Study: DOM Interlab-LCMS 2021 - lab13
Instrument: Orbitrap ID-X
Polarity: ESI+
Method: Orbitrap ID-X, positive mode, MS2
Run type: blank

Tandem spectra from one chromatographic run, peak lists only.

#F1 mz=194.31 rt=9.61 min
MZ	58.12	64.85	70.86	71.01	71.03	75.49	89.06	107.16	112.08	112.10	130.15	135.18	146.85	149.21	165.69	171.79	173.54	174.04	194.29	194.31
rel_int	24	2	2	2	2	2	2	9	11	5	4	83	3	10	2	2	3	2	3	100

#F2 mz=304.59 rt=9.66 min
MZ	58.12	63.12	69.14	71.16	74.13	78.88	85.19	86.97	101.83	113.17	118.20	120.84	122.20	128.70	135.15	141.28	173.54	173.55	227.12	264.46	304.59
rel_int	9	4	3	18	20	4	10	3	3	22	3	4	46	4	3	3	5	10	8	6	100

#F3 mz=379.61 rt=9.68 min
MZ	63.82	71.16	88.27	157.78	173.54	232.31	233.31	250.33	251.34	252.39	276.49	338.44
rel_int	5	6	5	5	32	88	10	100	13	5	5	7

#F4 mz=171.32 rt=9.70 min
MZ	51.30	54.25	55.11	57.13	58.92	60.06	66.59	69.99	70.13	72.12	83.17	84.96	86.98	89.16	92.18	95.23	112.02	124.17	130.22	130.29	131.10	143.14	149.12	152.14	152.34	171.32
rel_int	2	2	24	6	2	2	2	3	8	81	20	2	2	62	3	3	2	2	6	14	4	3	4	2	2	100

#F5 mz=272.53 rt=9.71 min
MZ	59.08	83.60	86.15	95.70	100.17	125.09	132.27	138.24	157.15	169.11	173.54	232.31	232.40	239.71	240.13	242.57	249.55	254.50	255.50	272.51	272.53
rel_int	3	4	6	4	12	3	3	4	3	3	11	6	4	4	4	3	4	100	5	5	33

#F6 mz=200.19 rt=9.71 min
MZ	55.99	57.13	71.90	73.01	73.40	74.17	75.17	77.01	91.04	95.04	97.06	108.06	114.08	115.09	118.05	118.08	126.09	129.08	136.08	138.12	154.11	159.12	159.32	173.54	177.15	200.31	200.34	200.44
rel_int	59	9	3	13	3	4	4	5	12	4	24	9	6	100	3	12	5	8	40	20	10	35	5	5	5	4	4	57

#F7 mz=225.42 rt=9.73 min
MZ	55.11	61.10	83.17	100.21	118.10	141.14	143.26	225.42
rel_int	5	13	11	33	1	1	12	100

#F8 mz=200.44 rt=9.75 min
MZ	55.99	57.13	64.31	71.16	73.01	74.17	78.99	91.04	95.18	97.06	108.06	115.09	116.09	118.08	119.16	126.09	129.08	132.11	136.08	136.12	138.12	154.11	159.12	159.32	173.54	177.15	200.34	200.44
rel_int	73	15	5	5	12	8	4	12	5	26	8	100	5	9	4	8	7	6	36	4	25	10	39	5	5	6	8	64

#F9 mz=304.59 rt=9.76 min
MZ	58.12	65.68	67.48	71.16	74.13	85.19	113.17	114.38	122.20	152.22	173.54	227.12	250.16	254.13	256.52	264.46	278.59	288.92	304.46	304.59
rel_int	11	3	3	13	23	8	19	3	39	3	11	7	3	5	6	5	3	3	3	100

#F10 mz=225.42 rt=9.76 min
MZ	55.99	83.17	92.05	97.06	100.21	101.06	101.07	101.22	102.07	115.09	118.10	119.09	120.09	126.14	130.98	142.12	143.13	146.10	146.85	164.10	164.13	173.54	173.55	182.13	186.41	187.14	207.74	209.36
rel_int	7	7	10	8	19	11	15	9	16	19	11	38	100	14	7	13	25	19	8	41	54	8	8	7	15	18	7	44

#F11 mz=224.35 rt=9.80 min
MZ	57.00	58.12	60.14	73.01	79.13	91.04	91.14	93.16	95.14	100.21	103.16	105.15	114.08	119.17	121.18	132.10	142.10	155.14	156.13	160.13	165.22	178.13	178.16	179.17	183.17	201.17	224.35	224.42
rel_int	5	13	8	6	18	2	10	57	5	2	2	2	68	6	25	28	20	32	6	27	42	3	2	4	27	5	100	2

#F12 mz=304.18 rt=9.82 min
MZ	58.12	58.17	61.89	66.21	67.40	71.16	73.23	74.13	76.65	85.19	86.15	99.33	113.17	118.20	122.20	173.54	227.12	232.13	250.16
rel_int	27	7	7	6	7	20	7	30	7	18	8	8	80	10	100	37	33	11	15

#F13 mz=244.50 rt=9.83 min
MZ	54.98	57.13	62.12	71.16	75.91	76.16	82.35	83.32	84.73	85.19	119.18	173.54	186.05	187.88	197.55	202.75	244.45	244.51
rel_int	1	19	19	7	1	1	1	1	1	4	1	5	1	1	1	1	2	100

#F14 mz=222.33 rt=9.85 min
MZ	58.12	59.13	68.67	70.13	77.71	91.14	107.15	112.08	113.08	118.16	119.17	130.11	135.18	140.10	141.10	146.85	149.21	157.67	158.13	159.13	163.20	163.24	170.90	173.54	178.30	213.19	222.33	222.37
rel_int	56	9	3	3	4	27	5	31	4	9	47	6	32	22	9	4	4	4	5	4	23	5	3	7	41	3	100	5

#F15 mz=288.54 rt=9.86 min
MZ	57.13	70.13	73.10	77.37	88.16	93.31	95.18	106.19	116.19	142.79	143.01	159.99	171.31	173.54	173.55	227.43	258.48	272.04	288.54	288.58
rel_int	11	11	3	3	100	2	4	26	3	2	2	3	4	8	4	52	3	2	45	42

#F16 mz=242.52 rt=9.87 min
MZ	55.23	57.13	71.16	74.39	101.51	109.18	116.09	130.29	132.10	134.12	135.30	150.13	155.14	160.13	173.17	173.54	173.55	178.16	196.21	201.19	242.52
rel_int	5	28	17	6	5	5	8	10	30	7	6	15	18	26	24	8	51	27	9	25	100

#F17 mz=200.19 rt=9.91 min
MZ	55.99	57.13	58.54	63.96	72.71	73.01	73.12	74.17	75.77	91.04	95.01	97.06	114.08	115.09	118.08	126.09	129.08	136.08	138.12	149.12	154.11	159.12	159.14	173.54	177.15	200.19	200.34	200.44
rel_int	83	4	4	4	4	7	4	6	4	10	4	10	10	100	15	9	10	19	77	9	12	43	6	13	23	11	5	7

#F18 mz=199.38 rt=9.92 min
MZ	55.99	57.13	72.12	73.01	74.17	83.17	91.04	97.06	100.17	102.19	108.06	114.08	115.09	117.08	118.08	126.09	129.08	136.08	138.12	138.57	146.85	154.11	158.31	159.12	173.54	173.55	177.15	199.38
rel_int	47	6	5	4	87	6	10	28	21	7	6	4	100	5	8	4	9	34	20	4	4	8	39	36	7	4	6	36

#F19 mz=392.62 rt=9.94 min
MZ	63.29	71.16	80.11	80.15	84.87	94.64	102.96	110.66	113.17	114.18	149.17	150.18	157.96	160.44	173.54	181.70	289.19	304.28	322.57
rel_int	2	3	3	3	3	2	2	2	100	6	22	10	3	3	17	2	3	2	5

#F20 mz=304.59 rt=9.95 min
MZ	58.12	60.10	71.16	74.13	85.19	86.15	88.16	113.17	118.20	122.20	129.15	173.54	173.55	227.12	250.16	256.52	304.59
rel_int	10	2	11	17	6	3	1	9	6	43	1	2	1	1	1	4	100

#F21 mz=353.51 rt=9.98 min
MZ	65.79	78.46	81.77	86.43	107.24	112.94	120.80	127.01	127.08	140.76	146.48	146.57	173.54	179.00	272.19	276.65	298.12	312.64	353.51
rel_int	2	2	3	2	3	3	3	3	3	3	2	2	16	3	3	3	2	4	100

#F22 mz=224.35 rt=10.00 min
MZ	57.00	58.12	60.14	73.01	79.13	91.04	91.14	93.16	95.14	105.15	114.08	119.17	121.18	132.10	139.13	142.10	155.14	156.13	157.14	160.13	165.21	165.22	178.13	179.17	183.17	201.17	224.35	224.42
rel_int	6	15	7	6	18	2	10	55	5	1	64	6	24	27	2	24	34	6	1	31	1	37	3	5	26	6	100	2

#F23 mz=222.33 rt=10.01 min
MZ	55.35	58.12	59.13	60.14	60.29	78.81	87.64	91.14	96.07	112.08	113.08	118.16	119.17	130.11	135.18	140.06	140.10	141.10	153.15	153.32	157.32	158.13	163.20	173.54	178.30	222.33	222.37	222.41
rel_int	4	46	7	4	3	3	4	30	3	31	5	10	41	8	33	5	15	5	4	3	3	10	20	8	36	100	3	5

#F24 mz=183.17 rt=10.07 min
MZ	51.47	57.00	57.08	59.99	65.25	65.96	67.12	73.01	77.64	78.57	80.33	84.92	91.04	95.15	100.49	114.08	119.09	132.10	142.10	142.12	155.14	160.13	173.54	183.17	183.19	183.37
rel_int	3	11	4	26	3	4	3	19	3	4	3	3	5	8	4	81	88	32	9	100	44	9	8	11	4	5

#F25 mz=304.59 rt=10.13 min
MZ	58.12	60.10	69.10	74.13	88.16	113.17	114.18	118.20	122.20	152.22	173.54	173.55	175.21	211.92	227.12	242.90	250.16	256.52	257.52	286.56	295.85	304.45	304.59
rel_int	3	2	2	7	8	28	2	3	6	2	1	2	1	1	1	1	2	34	2	1	1	1	100

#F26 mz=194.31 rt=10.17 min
MZ	51.32	58.12	71.01	71.03	71.81	77.09	77.49	80.21	91.81	101.09	107.16	112.08	112.10	123.78	129.80	130.11	135.18	135.18	149.21	153.15	173.54	173.55	176.25	183.64	194.31
rel_int	3	19	4	6	2	2	2	3	3	2	15	12	6	2	2	5	100	4	13	9	5	3	6	2	100

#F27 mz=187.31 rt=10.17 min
MZ	52.14	52.50	53.53	55.11	59.80	63.05	73.01	83.17	88.11	91.77	103.37	119.09	120.09	120.67	121.14	123.09	124.09	131.17	146.13	146.20	146.86	167.27	173.54	181.46	184.94	187.31
rel_int	3	2	3	14	3	3	3	24	100	3	3	6	8	3	3	4	4	3	3	4	3	3	6	3	3	43

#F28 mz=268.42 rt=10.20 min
MZ	55.40	65.74	77.17	100.08	103.60	109.70	149.01	151.89	153.55	158.21	158.59	159.61	170.22	173.54	185.15	194.51	212.31	222.16	242.59	268.43	268.53
rel_int	3	3	3	4	3	3	3	3	3	7	3	3	12	11	3	3	100	3	3	62	4

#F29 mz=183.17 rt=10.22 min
MZ	57.00	59.99	67.84	71.76	73.01	77.01	77.38	82.79	91.04	98.07	101.06	102.68	103.38	105.52	114.08	117.11	119.09	123.76	125.80	132.11	138.24	142.10	142.12	155.14	160.13	173.54	183.36	183.37
rel_int	14	30	3	3	13	3	3	3	10	4	30	3	3	3	100	3	85	3	3	18	4	14	52	12	6	7	3	9

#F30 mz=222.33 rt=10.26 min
MZ	55.70	58.12	59.13	60.14	78.73	81.59	88.98	91.14	102.35	107.16	112.08	113.08	118.16	118.71	119.17	130.11	135.18	140.10	153.15	158.13	163.20	173.54	178.30	181.17	186.46	199.24	222.33	222.37
rel_int	3	44	3	4	4	4	3	24	3	6	30	6	11	3	48	10	33	7	22	13	20	7	37	15	3	3	100	7
